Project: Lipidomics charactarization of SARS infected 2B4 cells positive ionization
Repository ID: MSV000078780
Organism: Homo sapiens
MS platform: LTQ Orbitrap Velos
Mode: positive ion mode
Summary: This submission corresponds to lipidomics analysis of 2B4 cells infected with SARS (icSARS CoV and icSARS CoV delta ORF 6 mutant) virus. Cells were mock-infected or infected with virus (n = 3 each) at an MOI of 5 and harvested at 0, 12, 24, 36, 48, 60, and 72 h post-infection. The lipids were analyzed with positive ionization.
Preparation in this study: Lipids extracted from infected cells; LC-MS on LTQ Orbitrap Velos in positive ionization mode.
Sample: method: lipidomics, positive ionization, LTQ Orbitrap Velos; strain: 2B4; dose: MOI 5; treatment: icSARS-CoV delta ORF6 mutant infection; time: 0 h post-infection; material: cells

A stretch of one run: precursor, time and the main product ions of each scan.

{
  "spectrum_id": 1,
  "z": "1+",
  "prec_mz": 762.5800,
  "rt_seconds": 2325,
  "peak_list": [[184.0730,100],[185.0768,24],[186.0775,25],[187.0807,6]]
}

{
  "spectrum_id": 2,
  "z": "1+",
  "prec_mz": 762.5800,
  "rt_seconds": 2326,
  "peak_list": [[184.0140,100],[185.0104,30],[186.0253,28],[187.0154,7]]
}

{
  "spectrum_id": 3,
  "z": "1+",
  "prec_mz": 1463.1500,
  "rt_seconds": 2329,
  "peak_list": [[704.6995,4],[705.6434,59],[758.6314,100],[759.6022,6],[772.6578,9],[941.6949,98],[942.7294,4]]
}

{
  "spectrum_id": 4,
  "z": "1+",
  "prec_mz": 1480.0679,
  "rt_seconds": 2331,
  "peak_list": [[720.7057,67],[721.6207,84],[722.5857,52],[732.5347,5],[733.8370,10],[734.6604,14],[735.6408,10],[736.6152,8],[747.6484,10],[748.6128,5],[758.7140,54],[759.6199,100],[760.6508,73],[772.6945,8],[773.6296,16],[774.7826,12],[942.8153,5],[1421.2216,13]]
}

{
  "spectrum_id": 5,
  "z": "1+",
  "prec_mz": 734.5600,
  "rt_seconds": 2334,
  "peak_list": [[184.0492,100],[185.0364,28],[186.0636,11],[350.3239,5]]
}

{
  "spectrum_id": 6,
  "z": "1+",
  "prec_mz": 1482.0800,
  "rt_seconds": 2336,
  "peak_list": [[720.7065,20],[721.7043,58],[722.7014,65],[723.6827,96],[724.8322,22],[735.8884,30],[736.6344,20],[747.7000,22],[749.9336,47],[754.8805,16],[758.6281,92],[759.7699,65],[760.7012,94],[761.7017,100],[762.7096,41],[767.7695,17],[882.5668,21],[883.5808,27],[906.7592,18],[907.6892,46],[1226.9397,19],[1436.4629,18]]
}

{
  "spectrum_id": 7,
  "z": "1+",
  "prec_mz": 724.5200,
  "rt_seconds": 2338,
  "peak_list": [[359.2788,18],[360.2748,33],[361.2718,23],[364.2850,72],[365.2729,100],[366.2687,55],[583.5572,6],[668.4263,21],[706.5699,35]]
}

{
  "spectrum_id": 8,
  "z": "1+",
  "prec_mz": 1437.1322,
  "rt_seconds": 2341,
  "peak_list": [[705.6421,69],[719.6622,5],[732.6017,100],[746.6082,9],[915.6732,95]]
}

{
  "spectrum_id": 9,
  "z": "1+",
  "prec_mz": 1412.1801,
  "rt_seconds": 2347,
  "peak_list": [[705.6422,52],[706.6304,100],[707.6364,51],[720.7207,6],[888.7209,14],[889.7234,52],[890.6995,48]]
}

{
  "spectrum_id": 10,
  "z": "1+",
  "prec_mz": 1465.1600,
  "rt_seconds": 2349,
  "peak_list": [[705.6579,32],[706.6343,61],[707.6148,35],[720.7440,5],[732.6299,22],[733.5919,24],[758.6415,60],[759.6523,100],[760.6248,51],[772.6623,6],[773.6566,7],[941.6917,30],[942.7023,74],[943.7041,54],[1406.2408,4]]
}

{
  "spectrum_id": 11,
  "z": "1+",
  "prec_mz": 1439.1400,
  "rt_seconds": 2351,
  "peak_list": [[705.6664,32],[706.6417,72],[707.6198,49],[720.7418,6],[721.6197,4],[732.6323,60],[733.6064,100],[734.5907,50],[746.7737,5],[747.6797,7],[748.6865,4],[915.6918,34],[916.6821,77],[917.6705,53]]
}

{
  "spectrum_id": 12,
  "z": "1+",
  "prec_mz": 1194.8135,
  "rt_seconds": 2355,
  "peak_list": [[563.2287,19],[619.2858,22],[675.3492,40],[729.2473,71],[731.4184,52],[785.2615,100],[786.0019,4],[787.5122,11],[841.3052,95],[842.2141,4],[843.5511,8],[897.3755,49],[899.6456,10],[953.4540,15]]
}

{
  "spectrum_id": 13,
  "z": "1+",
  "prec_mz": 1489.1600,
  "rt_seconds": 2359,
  "peak_list": [[705.6464,53],[706.5814,5],[782.6938,6],[783.6870,7],[784.6371,99],[798.6740,11],[967.6976,100],[968.7106,4]]
}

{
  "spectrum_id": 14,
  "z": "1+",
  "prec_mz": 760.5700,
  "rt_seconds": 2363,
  "peak_list": [[184.0533,100],[185.0434,26],[186.0178,12]]
}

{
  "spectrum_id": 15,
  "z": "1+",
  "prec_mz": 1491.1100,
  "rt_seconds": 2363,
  "peak_list": [[705.5913,14],[706.6750,23],[707.6837,21],[732.5845,91],[733.5795,93],[746.6168,16],[747.6707,13],[758.6229,83],[759.5915,100],[772.6917,14],[773.6687,14],[784.6746,30],[785.6228,43],[786.6257,27],[799.7045,6],[915.7452,5],[941.8091,8],[942.7446,7],[967.7666,11],[968.8070,35],[969.7097,32],[1432.2556,11]]
}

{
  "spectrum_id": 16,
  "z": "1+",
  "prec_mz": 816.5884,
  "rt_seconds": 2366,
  "peak_list": [[183.9954,100],[550.3516,18],[631.6031,23],[675.5751,29]]
}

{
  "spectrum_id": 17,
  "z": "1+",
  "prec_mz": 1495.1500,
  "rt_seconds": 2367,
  "peak_list": [[705.7068,50],[736.6827,4],[790.6320,100],[791.5696,4],[804.6359,7],[973.6729,69]]
}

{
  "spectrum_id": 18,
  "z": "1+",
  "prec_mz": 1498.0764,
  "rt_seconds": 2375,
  "peak_list": [[690.6789,34],[706.5950,42],[707.6421,50],[714.6479,23],[716.5389,17],[720.6692,16],[732.6786,55],[740.6061,64],[746.6357,20],[758.7090,70],[766.6356,89],[782.6171,21],[784.7435,17],[790.6842,43],[791.7197,80],[792.6444,100],[793.6399,60],[808.5928,61],[974.7766,17],[975.7738,49],[976.7478,36],[1439.2336,19]]
}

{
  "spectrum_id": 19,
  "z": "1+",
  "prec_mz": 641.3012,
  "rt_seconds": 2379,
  "peak_list": [[267.2335,63],[339.9666,20],[584.4139,12],[585.4127,39],[622.5765,4],[624.1381,100]]
}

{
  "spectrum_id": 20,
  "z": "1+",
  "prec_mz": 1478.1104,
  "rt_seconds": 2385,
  "peak_list": [[720.5653,85],[732.5876,28],[734.6002,10],[746.5911,38],[758.5941,100],[772.6191,12],[941.7200,6],[1419.0786,8]]
}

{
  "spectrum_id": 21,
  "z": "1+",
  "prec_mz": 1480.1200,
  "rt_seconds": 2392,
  "peak_list": [[690.5749,53],[720.5962,54],[721.6083,100],[722.6263,54],[732.6084,30],[733.6747,53],[734.6301,35],[735.6122,18],[736.6561,8],[746.6023,31],[747.6749,59],[748.6136,34],[758.6306,66],[759.6454,100],[760.6161,74],[761.6553,12],[772.7198,8],[773.6041,19],[774.6571,11],[790.6149,75],[804.7041,11],[1421.1307,16]]
}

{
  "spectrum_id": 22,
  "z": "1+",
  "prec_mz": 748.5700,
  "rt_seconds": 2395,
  "peak_list": [[184.0373,45],[185.0465,12],[186.1148,5],[359.2433,28],[388.2271,15],[390.2897,100],[607.5865,4],[730.5968,17]]
}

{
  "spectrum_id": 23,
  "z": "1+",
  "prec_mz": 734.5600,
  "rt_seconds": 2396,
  "peak_list": [[184.0044,100],[184.9954,29],[185.9963,13]]
}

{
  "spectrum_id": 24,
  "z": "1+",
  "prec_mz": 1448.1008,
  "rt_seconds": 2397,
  "peak_list": [[690.5896,82],[704.5924,10],[716.6263,9],[732.6617,6],[758.5905,100],[772.6711,15],[873.6975,4],[941.6814,11],[1389.1594,7]]
}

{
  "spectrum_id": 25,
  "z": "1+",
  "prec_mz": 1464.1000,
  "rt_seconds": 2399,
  "peak_list": [[705.7158,11],[706.6130,45],[717.6838,7],[718.7029,6],[720.7139,7],[732.6166,100],[746.6460,21],[747.7105,6],[758.6360,64],[759.6770,18],[772.7352,8],[915.6919,5],[930.7849,4],[941.7179,15],[942.7164,16],[1405.1757,6]]
}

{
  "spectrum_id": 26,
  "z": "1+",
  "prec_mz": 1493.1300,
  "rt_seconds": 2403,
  "peak_list": [[733.7163,6],[734.6735,6],[746.6176,100],[747.6313,96],[759.6588,7],[760.6382,20],[761.6379,17],[929.6770,5],[930.7968,6],[1434.2159,7]]
}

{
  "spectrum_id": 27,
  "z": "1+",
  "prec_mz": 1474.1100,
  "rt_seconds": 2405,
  "peak_list": [[690.6031,76],[691.6472,4],[704.6078,11],[716.6173,30],[758.6359,26],[783.6611,5],[784.6472,100],[798.6561,12],[873.7128,6],[967.8151,8],[1415.1437,6]]
}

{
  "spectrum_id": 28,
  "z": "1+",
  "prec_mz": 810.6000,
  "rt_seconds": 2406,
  "peak_list": [[184.0108,100],[184.9759,11]]
}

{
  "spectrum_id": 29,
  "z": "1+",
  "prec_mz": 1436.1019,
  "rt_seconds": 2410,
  "peak_list": [[690.5923,82],[704.6107,11],[716.6028,9],[720.6552,8],[746.6227,100],[760.6293,14],[873.6576,4],[929.6814,9],[1377.1885,6]]
}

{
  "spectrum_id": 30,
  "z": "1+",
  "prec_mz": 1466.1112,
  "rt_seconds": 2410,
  "peak_list": [[720.5942,82],[721.5936,76],[734.5994,16],[735.5897,15],[746.6118,86],[747.6265,100],[760.6121,13],[761.6504,15],[903.6748,5],[904.7728,7],[929.6589,5],[930.8427,5],[1408.2120,10]]
}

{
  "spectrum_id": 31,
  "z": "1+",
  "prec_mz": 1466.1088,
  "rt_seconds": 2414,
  "peak_list": [[720.6142,93],[732.5693,5],[733.5910,7],[734.6577,16],[746.6476,100],[760.7128,18],[929.7173,5],[1407.2235,5]]
}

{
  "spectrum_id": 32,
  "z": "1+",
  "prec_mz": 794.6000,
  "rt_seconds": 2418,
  "peak_list": [[183.9995,100],[184.9755,22],[185.9762,5],[652.5714,5],[653.5616,42],[735.5159,15]]
}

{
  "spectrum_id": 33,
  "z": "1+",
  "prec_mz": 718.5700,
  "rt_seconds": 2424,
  "peak_list": [[184.0575,100],[185.0245,12],[577.5735,13]]
}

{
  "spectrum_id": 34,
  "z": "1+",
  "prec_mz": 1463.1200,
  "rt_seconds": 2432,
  "peak_list": [[690.6066,22],[691.5798,16],[704.5809,5],[705.7133,7],[716.6017,89],[717.6068,99],[730.6199,12],[731.6136,12],[746.6232,92],[747.6459,100],[758.6711,12],[760.6249,10],[761.6208,14],[772.6471,27],[773.6542,30],[786.6987,4],[787.7014,5],[929.7183,12],[930.7904,9],[941.6484,6],[1404.2083,12]]
}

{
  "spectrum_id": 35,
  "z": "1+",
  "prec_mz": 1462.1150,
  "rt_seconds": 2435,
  "peak_list": [[690.5919,21],[704.5543,5],[716.5902,100],[730.6300,12],[746.5831,98],[760.6354,14],[772.6303,28],[899.6875,5],[929.6615,9],[1403.2028,7]]
}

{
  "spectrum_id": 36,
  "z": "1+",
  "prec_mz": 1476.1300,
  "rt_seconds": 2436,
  "peak_list": [[690.6244,11],[691.6161,17],[692.6344,100],[706.6592,12],[716.6633,6],[717.5962,13],[718.6150,27],[730.6212,6],[732.7075,5],[746.6262,6],[758.6196,21],[759.6279,14],[760.6567,10],[772.7699,7],[784.6363,97],[785.6496,22],[786.6736,13],[798.6624,18],[875.7148,5],[967.7322,12],[1417.1353,11]]
}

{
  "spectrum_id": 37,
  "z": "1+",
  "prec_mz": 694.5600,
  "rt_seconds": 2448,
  "peak_list": [[184.0730,100],[185.0767,28],[186.0774,13]]
}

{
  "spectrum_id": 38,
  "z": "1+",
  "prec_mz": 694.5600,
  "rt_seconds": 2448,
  "peak_list": [[184.0305,100],[185.0224,34],[186.0117,14],[638.4687,12]]
}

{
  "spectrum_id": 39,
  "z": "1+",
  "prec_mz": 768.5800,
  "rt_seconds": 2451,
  "peak_list": [[184.0114,100],[184.9912,22],[186.0023,6],[527.3511,7],[528.3452,4],[585.5093,5],[627.5553,23],[709.5043,29]]
}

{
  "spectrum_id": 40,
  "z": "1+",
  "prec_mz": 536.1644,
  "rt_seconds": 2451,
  "peak_list": [[149.0447,43],[167.0552,15],[221.0842,10],[223.0633,9],[239.0946,6],[281.0508,61],[299.0612,100],[341.0172,8],[344.9760,26],[359.0280,15],[415.0358,34]]
}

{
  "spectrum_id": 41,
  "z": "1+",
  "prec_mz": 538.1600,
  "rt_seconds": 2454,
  "peak_list": [[149.0446,68],[150.0432,8],[151.0413,15],[167.0552,22],[221.0836,11],[223.0648,13],[281.0508,58],[282.0514,23],[283.0479,62],[299.0612,89],[300.0621,42],[301.0585,100],[343.0146,9],[344.9758,15],[345.9762,14],[346.9734,34],[359.0276,7],[360.0295,8],[361.0248,19],[415.0374,7],[416.0344,13],[417.0336,63]]
}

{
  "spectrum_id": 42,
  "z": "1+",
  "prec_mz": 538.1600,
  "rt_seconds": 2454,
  "peak_list": [[281.0453,10],[282.0243,6],[283.0562,11],[504.1127,5],[505.1455,40],[520.1028,17],[521.1533,100]]
}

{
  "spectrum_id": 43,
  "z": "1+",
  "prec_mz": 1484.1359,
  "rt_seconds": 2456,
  "peak_list": [[692.5968,83],[706.6389,12],[716.6161,13],[717.6221,15],[718.6217,67],[732.7281,8],[766.6002,54],[767.6299,21],[768.6433,16],[780.7247,9],[792.6230,100],[793.6293,8],[806.7400,15],[949.6610,7],[975.7229,10],[1425.1266,10]]
}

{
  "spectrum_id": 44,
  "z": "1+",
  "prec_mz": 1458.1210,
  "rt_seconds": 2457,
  "peak_list": [[691.8327,5],[692.6331,100],[706.6451,12],[766.6482,83],[767.6516,5],[780.6533,14],[875.7239,4],[949.7191,10],[1399.1913,6]]
}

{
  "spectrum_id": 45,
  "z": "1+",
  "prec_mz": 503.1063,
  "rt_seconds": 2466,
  "peak_list": [[91.0574,10],[149.0446,100],[167.0551,37],[221.0841,17],[239.0945,10],[281.0507,49],[283.0303,6],[299.0612,81],[326.9650,7],[341.0170,5],[344.9759,60],[359.0278,11]]
}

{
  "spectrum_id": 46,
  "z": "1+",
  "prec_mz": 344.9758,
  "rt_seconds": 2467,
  "peak_list": [[121.0067,9],[175.2084,4],[219.1468,8],[233.0520,96],[275.2363,5],[283.3398,5],[288.2734,22],[289.1781,22],[298.3251,11],[313.2299,100],[315.2257,6],[317.2835,4],[326.1771,10],[327.1783,74],[328.1241,10],[329.0799,14]]
}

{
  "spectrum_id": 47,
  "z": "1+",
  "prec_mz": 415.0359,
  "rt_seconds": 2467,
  "peak_list": [[91.0573,11],[119.0853,53],[326.9651,12],[344.9758,100],[415.0353,40]]
}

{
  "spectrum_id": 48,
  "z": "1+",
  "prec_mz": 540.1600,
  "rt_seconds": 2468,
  "peak_list": [[149.0445,48],[151.0411,34],[167.0551,18],[169.0513,12],[281.0504,17],[282.0504,15],[283.0475,67],[284.0485,18],[285.0444,23],[299.0610,30],[300.0616,29],[301.0581,100],[302.0584,38],[303.0553,45],[346.9732,22],[347.9735,12],[348.9700,17],[361.0275,11],[363.0234,14],[417.0330,15],[418.0339,16],[419.0314,52]]
}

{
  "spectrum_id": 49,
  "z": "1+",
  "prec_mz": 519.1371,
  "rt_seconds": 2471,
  "peak_list": [[149.0445,41],[167.0549,13],[221.0840,9],[225.0416,5],[239.0948,6],[264.2680,100],[265.2714,13],[281.0506,41],[299.0610,77],[344.9754,26],[359.0285,7],[415.0349,5],[463.3714,8]]
}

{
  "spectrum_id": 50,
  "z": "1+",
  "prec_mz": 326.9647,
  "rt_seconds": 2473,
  "peak_list": [[98.9845,1],[153.0703,1],[233.0366,1],[271.7356,1],[297.9198,1],[311.9415,2],[312.9433,1],[326.9640,100]]
}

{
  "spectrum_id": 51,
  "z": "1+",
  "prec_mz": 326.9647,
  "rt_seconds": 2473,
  "peak_list": [[88.1243,5],[133.0483,15],[175.0886,11],[177.1168,19],[214.9821,5],[221.1614,15],[229.9828,5],[231.2899,9],[239.1353,11],[251.0081,100],[251.8481,5],[253.2391,13],[265.2335,8],[267.9805,6],[270.2464,4],[271.2163,38],[298.1137,8],[308.2794,13],[309.1745,45],[310.3020,4]]
}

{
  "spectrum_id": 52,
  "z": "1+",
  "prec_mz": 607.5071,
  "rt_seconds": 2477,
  "peak_list": [[279.2401,71],[495.2967,9],[551.3749,100],[589.4990,9]]
}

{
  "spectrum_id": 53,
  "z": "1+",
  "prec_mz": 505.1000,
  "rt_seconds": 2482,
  "peak_list": [[91.0573,9],[149.0446,100],[150.0430,11],[151.0412,29],[167.0551,33],[168.0546,5],[169.0522,9],[221.0842,13],[223.0799,8],[239.0952,7],[281.0506,27],[282.0509,9],[283.0478,34],[299.0612,44],[300.0612,21],[301.0580,56],[343.0154,9],[344.9758,22],[345.9763,14],[346.9733,47],[361.0246,13],[417.0336,11]]
}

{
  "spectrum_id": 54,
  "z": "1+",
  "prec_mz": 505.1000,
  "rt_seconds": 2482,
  "peak_list": [[221.0581,14],[222.0476,5],[223.0451,10],[281.0511,69],[282.0508,35],[283.0458,100],[298.9981,7],[301.0095,9],[341.0113,8],[342.0099,5],[343.0183,22],[415.0400,7],[416.0859,10],[417.0537,59],[486.5277,4],[487.4460,4]]
}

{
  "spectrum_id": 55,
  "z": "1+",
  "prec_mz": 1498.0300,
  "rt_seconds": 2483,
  "peak_list": [[692.7217,4],[706.7133,9],[716.7171,16],[732.5807,90],[733.3603,4],[746.7062,20],[766.6480,100],[780.7742,11],[782.7646,15],[792.6854,28],[793.6561,5],[806.8525,5],[915.8839,6],[1439.2388,10]]
}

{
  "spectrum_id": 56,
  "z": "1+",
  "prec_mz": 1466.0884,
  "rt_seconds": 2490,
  "peak_list": [[692.6439,20],[693.6039,13],[694.7639,11],[707.6497,7],[708.7275,6],[718.7070,62],[719.6462,100],[720.6271,65],[732.6157,26],[733.6379,26],[734.7203,30],[746.6864,59],[747.7007,57],[748.7052,42],[760.6985,17],[761.6896,10],[762.6766,8],[772.7012,12],[773.7191,23],[774.7778,6],[930.9745,12],[1407.1423,13]]
}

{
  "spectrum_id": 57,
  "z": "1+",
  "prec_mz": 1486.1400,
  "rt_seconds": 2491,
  "peak_list": [[692.6198,25],[693.5807,26],[694.5968,13],[717.7248,9],[718.6213,100],[719.6163,73],[720.6304,50],[732.6089,15],[733.6747,9],[742.7079,8],[744.6011,14],[766.6260,48],[767.6312,52],[768.7014,99],[780.7026,10],[781.6947,10],[782.7184,13],[792.6328,13],[793.6217,22],[794.6550,26],[951.7360,10],[1427.2048,16]]
}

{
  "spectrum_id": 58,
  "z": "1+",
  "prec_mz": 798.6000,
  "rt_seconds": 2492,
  "peak_list": [[184.0327,100],[184.9752,10],[754.5557,10],[755.5653,7]]
}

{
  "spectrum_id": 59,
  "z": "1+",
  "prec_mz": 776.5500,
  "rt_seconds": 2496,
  "peak_list": [[184.0237,4],[385.2895,19],[386.2856,36],[387.2895,24],[390.2886,74],[391.2755,100],[392.2862,57],[591.6758,4],[635.5763,10],[757.6077,5],[758.6119,31]]
}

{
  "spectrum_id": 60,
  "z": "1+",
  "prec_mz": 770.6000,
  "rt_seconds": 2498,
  "peak_list": [[184.0374,83],[185.0140,16],[186.0254,5],[386.2532,6],[505.2245,5],[629.5586,19],[647.5593,10],[727.5151,100],[728.2865,4]]
}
